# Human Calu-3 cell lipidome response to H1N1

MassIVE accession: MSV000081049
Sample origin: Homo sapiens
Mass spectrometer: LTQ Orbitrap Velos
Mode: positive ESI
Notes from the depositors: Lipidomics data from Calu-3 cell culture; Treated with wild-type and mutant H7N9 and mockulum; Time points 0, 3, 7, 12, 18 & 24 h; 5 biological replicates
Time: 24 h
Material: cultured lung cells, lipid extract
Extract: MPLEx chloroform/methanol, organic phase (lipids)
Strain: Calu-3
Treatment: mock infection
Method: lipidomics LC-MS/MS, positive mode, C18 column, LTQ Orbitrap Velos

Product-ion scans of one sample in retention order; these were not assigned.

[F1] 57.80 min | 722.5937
184.0920 41
327.1919 100
345.1576 15
346.1127 36
347.1343 31
382.2387 50
385.2426 37
401.3223 83
403.3707 72
431.3214 21
548.8400 25
576.6263 20
597.9799 95
598.6167 62
599.7690 43
677.5660 39
678.5669 85
679.6915 85

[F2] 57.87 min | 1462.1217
364.3171 6
378.3110 7
605.5480 99
606.1843 6
631.8480 5
716.6110 88
718.6951 14
744.5041 17
745.6091 5
746.7102 100
760.5997 4
770.6470 14
773.3035 13
982.7413 8
1321.3804 7
1402.9788 11
1433.2578 16
1444.1501 10

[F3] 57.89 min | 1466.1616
718.6096 37
719.7527 21
720.7076 100
721.7386 9
732.8892 7
734.6851 9
744.7400 11
745.7080 9
746.6736 84
747.5271 45
760.7640 17
773.7977 10
831.7761 7
929.6616 11
955.8567 8
972.8345 13
1388.5671 13
1407.1321 7

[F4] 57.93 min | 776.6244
93.0700 1
104.1066 1
120.9661 5
121.1012 1
124.9998 5
145.9990 1
164.0079 5
184.0730 100
185.0768 25
186.0773 25
187.0810 5
198.0863 1
378.1190 1
443.8995 1
462.7411 1
477.0233 1
635.5330 3
733.5101 2

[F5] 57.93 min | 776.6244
184.0708 54
185.0387 13
186.1173 8
187.1157 4
385.2281 17
390.3750 8
392.3194 32
412.3776 6
483.3318 4
591.6506 48
593.4017 5
613.7250 6
634.7596 3
635.7610 20
653.5486 8
733.5778 100
734.3815 4
758.6888 6

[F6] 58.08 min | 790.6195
184.0205 100
185.0033 28
186.0032 12
605.6002 6
610.6959 1
790.6135 1

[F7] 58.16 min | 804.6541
91.0541 5
93.0700 4
95.0857 3
105.0699 2
107.0856 3
119.0856 4
121.1012 3
131.0854 3
133.1012 2
145.1011 3
184.0730 100
185.0761 6
198.0891 2
359.2566 4
387.2893 20
392.2936 6
413.3039 12
418.3094 4

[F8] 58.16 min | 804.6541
184.0767 13
294.2850 22
320.9333 9
392.4048 100
413.2185 12
418.2538 54
446.4146 24
452.2599 8
466.3208 9
502.2685 10
652.8134 19
681.7864 9
690.9115 8
706.7133 13
746.5477 14
748.6179 9
761.4667 11
786.6617 36

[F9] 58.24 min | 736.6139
104.1070 1
124.9998 3
146.9817 3
184.0731 100
185.0768 22
186.0775 8
266.2841 9
294.3155 25

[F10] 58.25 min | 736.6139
184.1034 6
186.2312 1
192.1992 3
266.3235 19
294.3581 75
296.2228 3
430.2644 2
432.2766 3
448.3775 2
583.7329 3
589.5542 22
590.5822 60
611.6011 26
612.6389 100
613.7167 11
617.6363 1
638.6682 6
694.6704 2

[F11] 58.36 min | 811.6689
184.0488 58
317.9653 4
429.3708 12
487.1876 14
488.1474 11
603.2841 8
604.6935 13
605.7643 9
629.6377 10
650.2991 6
659.8315 3
689.6716 28
732.7598 4
736.9492 5
751.7583 3
752.5488 6
753.6768 100
775.7531 7

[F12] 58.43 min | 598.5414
128.0751 29
159.1253 20
328.3486 36
364.1185 14
416.4281 66
584.3548 100
588.2820 40

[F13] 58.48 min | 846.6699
184.0863 38
246.1192 12
369.3648 5
464.2886 10
524.4935 8
532.6942 10
592.4370 18
594.5543 11
605.5760 8
661.5779 17
663.6803 17
686.4752 9
705.7618 11
783.5758 13
787.4241 100
788.4043 12
803.4775 38
828.7657 31

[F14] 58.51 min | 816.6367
184.0099 100
184.9961 26
186.0718 12
482.5261 2
504.4744 1
510.4105 1
552.5319 2
631.6358 2
633.7513 1
675.7502 2
693.6252 2
757.6263 4
798.9734 1

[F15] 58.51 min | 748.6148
184.0073 100
185.0106 27
186.0109 11
283.2339 3
364.3659 2
563.7384 3
605.6778 4
606.6446 7
607.6155 48

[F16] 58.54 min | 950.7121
338.0934 10
362.1964 12
504.5022 17
612.5011 11
725.4658 11
734.5470 10
767.8132 10
768.6116 11
808.7339 10
827.6472 80
859.3955 15
863.6534 17
890.6467 12
915.7786 19
920.1910 25
932.8807 35
933.6742 10
950.6987 100

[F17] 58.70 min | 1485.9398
603.6144 25
707.6773 22
720.7132 29
721.6899 24
722.7719 19
734.7844 28
735.6760 27
760.5671 23
763.5881 23
768.7690 36
781.6970 16
948.8275 35
957.8049 24
1052.9052 25
1324.0193 21
1462.9323 100
1467.3982 42
1468.2667 35

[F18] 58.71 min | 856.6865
184.0204 100
307.0064 22
511.9480 23
518.2452 49
545.5763 46
600.5654 19
671.8485 57
674.5588 42
732.7537 48
734.0848 20
736.3267 70
774.1824 48
797.6227 74
813.5796 45
820.5386 20
837.8525 53
839.1237 52
839.9829 78

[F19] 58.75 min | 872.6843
183.9835 40
308.2210 7
310.0973 7
464.4467 41
465.4799 7
490.3888 11
491.2949 20
532.3433 10
687.7100 15
689.6350 38
731.7880 7
774.6462 7
785.6373 12
812.6118 41
813.6047 100
814.5599 15
829.7184 21
854.6786 25

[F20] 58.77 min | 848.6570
104.1071 1
124.9998 3
184.0731 100
848.6577 45

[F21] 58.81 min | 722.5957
124.9998 2
184.0732 100
185.0768 26
186.0776 11

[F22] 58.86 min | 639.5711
195.0608 4
241.2869 5
283.3268 84
284.3170 62
295.3134 6
305.3222 5
307.2398 44
311.2939 100
312.2788 100
328.3657 6
329.2318 5
356.3338 3
451.2177 3
575.6438 3
579.5640 6
583.3301 3
593.5738 4
621.5701 16

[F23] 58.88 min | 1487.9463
605.7821 31
704.6240 18
718.6241 50
720.6440 50
728.6312 23
742.7321 91
744.7473 100
760.7279 21
768.6310 29
770.7441 87
772.5962 75
782.7020 28
824.6190 37
950.8300 39
963.8921 21
1292.6736 23
1410.0168 25
1469.8716 50

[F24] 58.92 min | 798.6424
184.0295 100
423.9641 8
504.5282 11
529.3720 13
603.5358 22
616.7637 26
618.6547 30
636.9709 23
657.7352 12
739.6036 11

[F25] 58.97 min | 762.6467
125.0002 2
184.0736 100
185.0772 15
186.0780 4
294.3162 15
295.3196 3

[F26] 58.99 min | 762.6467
183.9845 28
184.9569 7
186.0921 1
294.2638 100
296.2579 8
430.4128 1
448.3248 3
616.6555 4
638.6733 11
719.5464 4

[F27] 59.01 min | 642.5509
405.4173 39
626.4710 20
628.3678 31
631.3066 100
636.1934 97

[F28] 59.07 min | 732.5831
184.0379 100
285.2934 5
364.2774 21
365.3518 20
367.4291 8
368.3553 21
392.3345 7
393.3629 4
394.2379 8
450.2865 4
453.6920 5
476.3678 7
496.4373 3
585.8770 7
609.7000 10
635.7837 10
671.9083 3
713.8130 44

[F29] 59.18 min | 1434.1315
294.2735 3
313.2948 9
320.3363 3
364.2211 10
367.3683 16
368.0965 3
392.3244 42
563.5930 22
589.6958 10
686.6238 7
704.5499 45
712.5255 11
730.6429 100
926.8832 16
949.7803 3
954.8892 8
980.8351 19
1293.3862 3

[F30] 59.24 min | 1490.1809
619.5840 72
645.6331 9
718.6121 40
720.7711 17
730.6833 24
732.6299 20
744.6799 92
745.6155 17
746.6313 90
758.7148 15
759.9680 17
760.6675 100
770.6012 19
772.7319 76
786.8483 24
927.7612 15
955.9003 11
1431.4280 14

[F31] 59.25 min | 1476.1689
339.2145 6
364.3741 4
392.3754 9
605.6990 100
632.5809 3
704.6168 6
713.0373 3
718.7423 3
730.6945 35
731.5290 5
745.4515 3
746.6204 70
760.9059 3
772.9681 6
774.0804 3
774.7626 3
996.9447 7
1082.3077 4

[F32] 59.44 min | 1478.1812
606.7448 71
607.6761 13
706.6282 46
712.7930 15
718.6902 48
720.8292 36
730.7351 17
731.6445 18
732.6566 61
734.9161 16
746.6862 100
747.7026 37
748.7058 59
760.6081 37
772.7318 71
774.6956 22
915.5199 13
1417.8710 14

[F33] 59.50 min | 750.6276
184.0146 100
185.0409 24
186.0723 2
480.4267 2
603.6705 2
604.6506 3
626.8572 3
627.6294 3
652.5938 4

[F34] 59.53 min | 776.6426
184.0186 100
185.0148 25
186.0108 15
187.0956 1
392.2813 4
483.3821 1
512.4709 1
591.6210 20
652.7322 5
733.5304 2

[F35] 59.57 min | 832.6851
104.1073 1
124.9999 2
146.9814 2
184.0731 100
185.0769 6
186.0774 2

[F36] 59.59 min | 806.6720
264.3330 44
357.0956 11
358.7746 15
392.3963 100
399.3056 19
464.4248 56
493.4585 15
530.1427 8
591.7164 24
652.5866 15
664.6912 49
677.1044 25
683.7552 14
747.7028 42
748.5208 19
788.8770 30

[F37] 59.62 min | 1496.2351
720.7847 2
721.7085 2
746.7346 12
747.7541 15
748.6992 100
749.6870 19
750.7844 4
760.6628 2
761.6984 4
762.7325 16
763.7134 3
774.7225 2
775.7065 2
930.7241 2
931.7596 9
932.8123 2
1436.3390 3
1437.2748 3

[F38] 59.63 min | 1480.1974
692.7155 13
706.5895 16
720.7645 65
732.6106 68
733.9854 19
734.6458 46
746.7390 100
747.7192 25
748.7715 93
749.7395 29
750.5304 18
760.6438 41
772.6925 15
774.6412 19
788.5756 21
915.7120 22
931.8170 16
1420.2396 15

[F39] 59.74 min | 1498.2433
748.6450 90
749.6514 100
750.6416 20
751.7069 1
762.6827 15
763.6584 16
764.6747 4
833.7534 2
834.8041 2
873.6901 1
931.6523 7
932.7524 10
933.6948 2
1438.2579 5
1439.2212 2

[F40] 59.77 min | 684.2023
149.0448 35
167.0553 6
221.0842 42
223.0634 8
225.0426 30
239.0948 18
266.9989 4
281.0508 15
285.0095 23
295.1034 3
299.0614 16
341.0177 73
355.0700 67
359.0282 100
400.9843 13
418.9951 6
429.0884 38
475.0027 7

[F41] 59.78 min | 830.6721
183.9875 100
185.1599 25
446.3130 61
492.5804 13
507.4955 33
523.4508 26
532.5983 20
558.3568 15
565.3849 10
613.5927 30
630.8512 12
631.7024 33
688.5448 16
689.6958 11
696.5179 27
698.3572 41
707.5643 28
787.7314 59

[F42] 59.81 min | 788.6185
184.1064 100
185.1814 7
198.0797 13
348.2753 22
462.0414 5
504.5208 8
521.5845 4
545.4897 7
550.3783 10
636.8779 11
664.4579 16
689.5236 4
729.7516 5
747.3447 4

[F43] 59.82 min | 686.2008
149.0448 59
221.0844 61
223.0797 20
225.0429 48
239.0946 23
285.0096 24
299.0613 20
341.0175 64
342.0183 32
343.0157 71
355.0700 57
356.0708 33
357.0680 66
359.0285 85
360.0288 56
361.0261 100
430.0890 20
431.0868 53

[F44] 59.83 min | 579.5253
125.0338 30
140.0912 14
150.0711 17
239.3026 22
240.1982 66
247.1823 36
265.2880 100
267.3355 54
303.2919 54
314.2592 40
318.7589 7
325.1063 49
533.3693 29
549.3669 64

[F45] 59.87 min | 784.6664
184.1130 57
212.8967 9
279.0460 8
563.5279 28
724.6394 12
725.5795 100
767.1906 7

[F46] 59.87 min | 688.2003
149.0446 46
221.0839 32
223.0799 27
225.0430 24
227.0386 25
342.0172 28
343.0148 65
344.0155 29
345.0149 23
357.0676 59
358.0684 23
359.0318 33
360.0287 28
361.0261 100
362.0256 35
363.0239 38
431.0861 37
433.0847 22

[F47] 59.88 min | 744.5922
166.0408 19
184.0614 100
461.5005 6
462.3691 16
474.5286 10
621.7336 11
698.3717 15
715.2648 11
726.8175 7
741.5598 3
742.4353 20

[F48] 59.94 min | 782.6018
370.1059 5
376.3038 4
393.1989 6
467.2768 12
503.2245 17
580.8065 5
593.8234 4
599.7823 15
695.7281 19
721.4736 12
723.5345 100

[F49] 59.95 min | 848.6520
184.1095 100
482.2550 7
492.1540 5
494.4258 6
526.6174 13
550.3571 7
552.3832 14
562.6086 8
564.1494 8
576.4714 9
615.0041 6
631.6266 7
724.8776 4
736.4166 21
750.7959 13
789.6957 45
790.6383 8
829.5093 9

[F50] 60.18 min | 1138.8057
445.3532 14
844.1124 24
850.1761 44
1070.1671 3
1079.7998 18
1097.4929 5
1100.7197 25
1120.8766 100
1121.9294 6
1126.0890 5

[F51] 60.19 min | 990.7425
299.1874 15
329.1390 7
565.6942 8
648.8993 18
667.5719 42
678.2319 14
776.8761 8
808.8419 18
810.8538 11
867.6150 7
869.1920 8
909.8839 24
910.5850 10
913.5977 11
932.8898 8
934.5654 13
945.6555 9
972.8693 100

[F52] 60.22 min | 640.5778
283.2634 50
284.2704 33
307.3521 5
313.3552 23
314.2743 5
341.1866 6
343.6639 9
355.3541 6
445.5394 6
548.8559 11
573.4448 7
581.5295 14
584.3395 6
596.4696 5
605.7158 27
610.3938 5
622.6364 100
623.6978 41

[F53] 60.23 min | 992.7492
206.0047 6
330.0402 6
375.2587 6
387.9798 17
492.4910 11
565.8566 8
637.2881 7
660.2833 6
668.6830 14
749.6292 7
766.3945 9
783.4580 6
911.0806 9
933.6747 100
934.6714 25
949.7877 13
974.0443 16
975.6257 23

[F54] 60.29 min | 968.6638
250.2672 29
264.3117 51
280.2480 15
299.2966 26
614.6991 23
626.7219 81
628.8601 40
630.8845 19
644.7134 100
648.7550 27
728.6876 33
806.6820 77
810.6283 40
817.7695 25
942.2714 31
950.1073 21
950.7739 42
957.5270 14

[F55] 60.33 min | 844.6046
184.0940 10
185.9755 5
383.4003 9
505.2568 13
529.3730 28
577.9781 13
586.4916 5
593.3798 11
659.6927 25
698.7820 3
785.5164 100
786.2057 3
799.5178 8
826.5167 7

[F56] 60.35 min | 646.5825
203.2374 5
204.1776 5
260.1585 6
269.2219 6
270.2310 8
285.2290 3
287.2332 45
288.2545 58
341.3951 35
342.2917 44
344.2950 4
361.2713 13
362.3379 8
384.3629 7
610.7500 2
616.6967 3
628.5515 100
629.6049 5

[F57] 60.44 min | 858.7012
184.0305 100
307.8021 7
464.5328 10
478.4298 7
492.3925 5
551.8425 7
602.3505 7
631.6818 5
673.7220 16
675.7145 16
696.4651 7
717.3590 9
798.6285 7
799.6538 60
800.7330 20
816.6633 5
840.7749 8
841.7277 19

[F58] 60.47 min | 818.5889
183.9723 16
185.0306 2
186.1088 1
434.3728 2
492.4631 2
591.7197 2
631.8083 1
633.6106 100
634.6337 2
638.7443 3
677.5588 3
695.6143 2
720.6208 6
759.5769 21
775.5833 3
788.6837 1
800.7433 4
809.6305 1

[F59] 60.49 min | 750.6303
184.0117 100
185.0319 29
186.0466 11
364.3634 2
390.3611 2
511.2866 2
609.7017 2
626.6969 3
627.6338 2
653.5814 5

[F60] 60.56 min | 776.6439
184.0161 100
185.0288 31
186.0025 10
591.6248 3
635.6062 3
